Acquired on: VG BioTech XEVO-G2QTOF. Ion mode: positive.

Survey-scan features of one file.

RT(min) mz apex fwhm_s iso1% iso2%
5.08 1151.325 9.9e2 1 - -
5.08 1135.329 9.5e2 1 14 -
5.08 1035.357 7.4e2 2 - -
5.08 1232.297 5.7e2 2 - -
5.08 515.227 4.8e2 1 - -
5.08 1133.360 1.2e3 1 - -
5.08 539.207 1.2e3 3 - -
5.08 493.180 1.1e3 1 - -
5.08 637.178 9.0e2 1 - -
5.08 1231.305 7.3e2 2 57 -
5.08 725.387 1.1e3 1 30 -
5.08 249.149 7.4e2 2 - -
5.08 362.102 6.9e2 1 - -
5.08 630.275 9.9e2 3 35 -
5.08 529.208 5.1e2 3 - -
5.08 485.252 1.1e3 1 - -
5.08 663.131 5.4e2 1 - -
5.09 497.205 1.0e3 0 - -
5.09 614.192 9.5e2 1 - -
5.09 498.224 6.2e2 2 - -
5.09 539.213 1.1e3 1 - -
5.09 550.206 8.9e2 1 - -
5.09 512.183 7.6e2 1 - -
5.09 1117.342 6.2e2 1 44 -
5.09 1115.356 8.5e2 1 - -
5.09 637.173 7.6e2 1 - -
5.09 493.192 6.8e2 1 - -
5.09 457.211 6.7e2 1 - -
5.09 1121.384 4.9e2 1 - -
5.09 1134.328 1.4e3 2 - -
5.09 560.269 8.2e2 3 - -
5.09 1258.390 4.6e2 1 - -
5.10 375.110 5.1e2 2 - -
5.10 485.247 8.5e2 1 - -
5.10 591.151 5.4e2 1 - -
5.10 475.339 6.2e2 1 - -
5.10 1117.300 6.0e2 1 - -
5.10 333.098 6.0e2 2 - -
5.10 439.194 5.8e2 1 - -
5.10 485.254 9.0e2 2 - -
5.10 464.178 6.7e2 2 - -
5.10 643.181 4.6e2 2 - -
5.10 550.208 9.8e2 3 - -
5.11 1238.353 1.1e3 2 - -
5.11 663.114 8.5e2 4 - -
5.11 1239.373 7.4e2 2 - -
5.11 637.182 4.8e2 1 - -
5.11 1020.345 4.7e2 1 - -
5.11 591.136 8.0e2 2 - -
5.11 509.127 4.9e2 4 - -
5.11 457.209 5.8e2 1 - -
5.11 1259.399 4.5e2 1 - -
5.11 1117.318 1.0e3 3 - -
5.11 581.202 8.6e2 2 - -
5.11 1035.372 5.0e2 1 - -
5.11 725.384 4.9e2 1 - -
5.11 525.175 4.7e2 2 - -
5.12 362.094 1.4e3 4 - -
5.12 642.186 1.3e3 4 - -
5.12 551.209 4.5e2 3 - -
5.12 1212.421 6.8e2 1 - -
5.12 598.229 4.6e2 1 - -
5.12 539.212 5.8e2 1 - -
5.12 550.216 6.7e2 1 - -
5.12 1140.382 5.1e2 1 - -
5.12 1140.398 5.0e2 2 87 -
5.13 1090.379 8.7e2 2 - -
5.13 1212.409 7.9e2 1 69 -
5.13 550.196 4.6e2 1 - -
5.13 581.206 1.3e3 4 - -
5.13 626.264 1.1e3 1 - -
5.13 650.169 7.4e2 1 - -
5.13 512.189 9.0e2 3 - -
5.13 1089.400 6.5e2 1 - -
5.13 523.343 5.2e2 2 - -
5.13 527.186 1.5e3 1 - -
5.13 1019.370 1.4e3 1 - -
5.13 1089.375 1.1e3 3 - -
5.13 465.226 4.9e2 2 - -
5.13 626.280 4.9e2 2 - -
5.14 626.256 8.8e2 1 - -
5.14 591.144 7.0e2 2 - -
5.14 1239.342 4.7e2 1 - -
5.14 311.237 4.6e2 1 - -
5.14 1134.338 4.5e2 1 - -
5.14 362.098 7.2e2 1 - -
5.14 372.185 5.4e2 1 - -
5.14 512.182 4.9e2 1 - -
5.14 483.235 5.5e2 2 - -
5.15 643.186 5.9e2 1 - -
5.15 979.266 5.2e2 1 46 -
5.15 307.264 8.4e2 3 24 -
5.15 362.094 6.9e2 1 - -
5.15 550.206 6.4e2 1 - -
5.15 1258.397 5.4e2 1 - -
5.15 979.250 5.5e2 1 - -
5.16 307.259 4.6e2 1 - -
5.16 463.174 5.6e2 2 - -
5.16 191.145 4.5e2 1 - -
5.16 613.192 6.6e2 2 - -
